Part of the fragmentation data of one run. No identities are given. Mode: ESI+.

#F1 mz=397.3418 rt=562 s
118.081 (69), 130.073 (66), 173.074 (66), 243.244 (71), 261.151 (60), 271.213 (81), 272.226 (79), 287.136 (78), 298.310 (74), 305.274 (66), 319.233 (71), 321.234 (91), 359.268 (100), 394.198 (67), 395.182 (67), 395.277 (67)

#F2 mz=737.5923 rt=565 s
133.991 (53), 147.117 (48), 205.149 (49), 226.952 (70), 232.990 (55), 243.948 (55), 251.185 (48), 320.292 (47), 321.137 (47), 333.027 (47), 379.311 (59), 389.201 (90), 396.456 (52), 425.308 (49), 485.335 (49), 530.074 (56), 605.382 (67), 661.374 (49), 673.385 (50), 735.452 (51), 735.485 (100), 735.783 (87)

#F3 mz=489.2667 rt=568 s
135.886 (14), 173.042 (13), 295.239 (11), 377.225 (16), 379.228 (14), 395.273 (11), 421.465 (11), 432.781 (12), 433.287 (12), 433.773 (11), 445.306 (11), 450.277 (11), 450.761 (11), 451.752 (12), 453.273 (100), 454.285 (32), 455.268 (42), 456.262 (15), 471.248 (16), 486.403 (12), 487.321 (21), 487.361 (21)

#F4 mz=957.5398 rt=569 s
453.273 (29), 454.276 (9), 455.267 (9), 488.685 (3), 489.250 (100), 490.255 (32), 490.419 (3), 491.246 (67), 492.251 (19), 492.338 (4), 493.243 (6), 494.248 (3)

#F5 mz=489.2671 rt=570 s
279.265 (9), 359.209 (9), 377.223 (18), 382.262 (7), 414.285 (8), 432.271 (7), 432.765 (12), 433.283 (7), 434.275 (7), 450.303 (11), 451.769 (10), 452.278 (8), 453.274 (100), 454.283 (33), 455.272 (35), 468.807 (8), 486.304 (9), 486.412 (9), 487.250 (9), 487.320 (18), 487.366 (12), 487.529 (7)

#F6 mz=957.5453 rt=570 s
226.948 (5), 337.136 (4), 377.238 (4), 431.225 (5), 451.363 (4), 453.275 (30), 454.281 (7), 455.276 (14), 489.251 (100), 490.253 (50), 491.248 (89), 491.378 (6), 492.257 (23), 493.248 (10), 494.240 (8), 501.340 (4), 514.479 (4), 516.436 (5), 522.597 (5), 560.251 (4), 585.096 (5), 820.283 (4)

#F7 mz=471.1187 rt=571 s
91.054 (15), 109.107 (16), 113.102 (16), 116.051 (44), 128.950 (15), 164.149 (15), 172.115 (100), 173.118 (20), 219.968 (17), 239.162 (14), 317.206 (13), 322.234 (13), 339.240 (15), 359.201 (16), 376.214 (14), 377.224 (21), 378.244 (16), 420.314 (14), 451.253 (13), 468.476 (21), 469.287 (15), 469.391 (15)

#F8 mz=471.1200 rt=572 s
116.054 (31), 128.144 (21), 130.075 (11), 156.092 (11), 172.116 (100), 174.110 (16), 268.024 (12), 269.051 (12), 285.019 (20), 286.034 (28), 287.057 (12), 288.034 (18), 294.020 (14), 315.186 (12), 379.205 (13), 397.154 (14), 433.330 (18), 468.407 (14), 468.528 (13), 469.292 (63), 469.404 (20), 469.498 (15)

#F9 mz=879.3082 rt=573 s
116.053 (3), 172.115 (16), 268.024 (5), 471.104 (100), 472.105 (33), 473.102 (64), 474.106 (14), 475.097 (9)

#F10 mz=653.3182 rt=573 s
450.277 (23), 451.204 (45), 465.227 (33), 466.236 (28), 492.218 (24), 493.276 (22), 503.242 (47), 504.247 (22), 507.280 (53), 508.279 (37), 535.268 (75), 535.377 (21), 536.292 (35), 537.259 (37), 551.293 (40), 552.269 (100), 553.285 (61), 561.250 (30), 562.261 (23), 579.258 (41), 580.261 (46), 620.404 (24)

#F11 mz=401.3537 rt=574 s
109.107 (46), 111.042 (52), 142.079 (47), 143.094 (51), 144.087 (49), 145.098 (55), 157.104 (54), 163.106 (43), 173.097 (83), 201.168 (40), 221.144 (40), 228.181 (43), 229.156 (59), 283.259 (61), 299.224 (41), 311.286 (50), 315.274 (46), 366.340 (41), 399.192 (65), 399.265 (45), 399.311 (100), 399.357 (61)

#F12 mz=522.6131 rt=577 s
137.111 (56), 156.084 (52), 161.135 (62), 206.920 (53), 216.899 (55), 218.169 (50), 257.186 (50), 270.316 (100), 361.879 (51), 383.332 (51), 418.271 (64), 437.352 (50), 438.303 (57), 441.368 (57), 453.292 (55), 455.283 (60), 457.304 (87), 461.435 (58), 498.510 (58), 519.301 (51), 519.413 (57), 520.283 (60)

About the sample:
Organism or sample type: Cyanobacteria
MS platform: maXis
Preparation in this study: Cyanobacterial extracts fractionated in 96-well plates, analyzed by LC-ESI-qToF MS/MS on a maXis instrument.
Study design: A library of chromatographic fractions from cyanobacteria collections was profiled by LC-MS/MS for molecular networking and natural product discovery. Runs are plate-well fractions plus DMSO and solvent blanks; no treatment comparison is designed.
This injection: method: LC-ESI-qToF MS/MS, maXis
Data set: Cyanobacteria
